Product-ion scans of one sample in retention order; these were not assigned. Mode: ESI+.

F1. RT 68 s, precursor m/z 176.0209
93.0021 7
97.9939 72
98.9909 14
99.9921 7
100.0786 9
101.0014 27
106.9995 100
107.9951 6
115.9737 6
116.0057 30
116.9445 8
117.0026 8
118.9134 7
118.9438 7
125.0116 10
129.9895 12
130.0381 4
132.0031 5
134.9022 6
137.0007 55
137.9999 14
138.9543 7
138.9971 6
143.9843 7
144.9746 6
146.0049 46
147.0066 6
150.0139 5
174.1251 6

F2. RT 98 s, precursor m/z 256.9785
73.9208 8
101.9492 19
107.0807 7
132.9555 6
134.9555 36
135.9559 15
136.8950 6
144.9409 9
150.9510 6
151.9236 7
152.9505 6
152.9631 6
162.9720 11
162.9976 8
176.9490 13
176.9780 6
177.9457 7
178.1263 9
178.9452 100
178.9820 8
179.9602 9
186.9288 8
189.1639 7
195.9073 14
196.9544 9
197.9743 13
211.1516 8
216.0409 10
249.0492 6

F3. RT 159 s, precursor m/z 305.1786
116.0189 81
136.9977 51
162.9700 59
175.1536 91
179.0362 54
180.9908 78
194.9534 51
197.0878 62
204.8690 62
209.8699 51
211.2041 57
224.9062 53
225.1212 68
231.0997 59
247.0874 56
262.0533 100
265.8572 77
273.9493 63
277.1903 71
303.1455 50

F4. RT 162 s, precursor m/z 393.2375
185.1103 53
189.0902 57
237.9262 61
238.9089 54
239.9227 79
245.9404 64
252.9655 70
257.0143 50
292.8901 74
308.8652 56
311.1078 60
311.1710 100
312.9182 56
314.9388 51
317.2316 50
318.0226 50
323.3864 53
324.8806 50
330.9532 70
336.9139 60

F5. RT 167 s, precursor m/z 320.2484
109.0648 9
134.9806 7
135.9535 8
142.0254 8
153.9565 6
162.9717 100
163.7939 8
163.9827 7
164.9703 7
166.9135 7
180.9842 15
197.0566 7
204.0034 8
240.9830 21
241.9985 7
242.9715 7
242.9819 7
243.1174 8
243.9836 9
246.0681 8
258.9953 6
265.1497 6
277.2162 7
280.2534 8
318.2104 6

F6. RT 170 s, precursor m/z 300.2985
96.0924 34
101.0616 28
109.1002 26
123.0416 31
123.1189 27
140.1411 93
141.1445 31
141.9330 36
147.0789 36
149.9651 26
160.0812 36
162.9751 100
178.9427 32
179.1425 29
179.9624 28
193.0156 28
209.1507 29
220.1469 30
220.9268 55
221.1195 27
222.0587 34
222.9968 26
226.9670 26
227.1890 28
235.1652 29
236.1649 31
240.9837 81
242.9811 30
251.0603 26
251.0919 34
257.2434 48
283.9839 27
289.1012 34
291.7603 28
298.3098 49

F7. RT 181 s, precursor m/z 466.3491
105.0702 3
145.0988 4
158.0794 4
158.1059 3
160.1223 4
161.1344 4
169.0988 7
173.1308 4
185.1337 3
186.1327 3
191.1045 5
198.1117 3
198.1397 4
199.1456 5
209.1265 9
213.1620 6
216.1818 4
226.8055 4
227.1395 11
229.1841 3
295.2403 8
319.2416 5
332.1494 3
337.2521 25
338.2575 7
351.0768 3
355.2672 4
358.2466 3
412.2843 100
413.2860 39
414.2935 4
417.0588 4
430.2935 57
431.2990 12
448.3029 20
449.3044 7

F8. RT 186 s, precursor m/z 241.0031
67.0067 5
105.0294 6
109.0651 6
122.0042 10
133.0594 6
140.1424 6
151.9411 7
162.9319 8
162.9735 100
163.0703 11
164.9690 8
164.9910 7
167.0399 7
180.9826 14
182.0715 9
182.9910 8
183.0314 6
184.9941 6
198.1314 5
198.1871 8
198.9930 8
221.1524 6
223.1042 6
223.1309 6
226.1866 9
231.0392 5
239.0847 6

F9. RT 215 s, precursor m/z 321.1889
112.0849 5
123.0771 6
125.0033 6
149.9580 5
157.1439 5
162.9717 100
163.9751 14
164.9691 10
166.9705 7
180.9847 25
182.9856 6
196.9398 7
209.1584 7
210.1641 6
218.1204 7
224.0475 5
237.1504 5
240.9865 52
242.8729 5
242.9829 24
243.1738 8
243.9801 4
244.9803 5
245.0784 5
245.2670 6
258.9888 5
259.1087 6
260.9026 6
280.0039 7
311.1432 6
319.2166 9

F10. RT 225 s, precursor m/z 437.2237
155.1024 53
172.9901 57
240.1605 51
240.9164 54
247.0469 60
259.1233 39
259.1441 100
265.1439 61
279.0923 50
282.8987 56
283.1076 50
288.9089 50
294.9583 61
300.9127 57
301.0288 50
303.0695 76
304.3667 61
313.9162 76
316.1554 49
316.8919 53
318.8790 53
332.9698 81
337.1592 60
349.1576 62
359.3552 61
361.0927 67
361.9896 53
363.1644 89
398.0847 51
418.2354 58
428.3943 49
435.2326 35

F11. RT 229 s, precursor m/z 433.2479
123.1148 58
148.0027 76
223.1312 75
241.0961 59
268.0165 56
272.9425 61
275.1566 62
283.1769 61
294.8935 53
304.1656 52
317.1614 52
335.2181 55
349.9482 73
357.0991 66
387.1734 49
410.2317 52
415.8945 59
419.2334 59
431.2482 100

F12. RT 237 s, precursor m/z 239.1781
107.9641 6
115.0497 7
130.0734 7
149.9652 7
154.9634 6
162.9727 100
163.0715 6
163.9495 9
163.9775 6
164.9729 6
180.9841 33
181.9773 6
190.9393 6
192.9383 8
193.0876 7
206.0869 7
209.0172 8
209.1092 5
217.0369 7

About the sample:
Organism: Cyanobacteria
Mass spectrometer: maXis
Preparation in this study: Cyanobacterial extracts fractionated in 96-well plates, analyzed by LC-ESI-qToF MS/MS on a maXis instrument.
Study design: A library of chromatographic fractions from cyanobacteria collections was profiled by LC-MS/MS for molecular networking and natural product discovery. Runs are plate-well fractions plus DMSO and solvent blanks; no treatment comparison is designed.
Run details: method: LC-ESI-qToF MS/MS, maXis
Title: Cyanobacteria
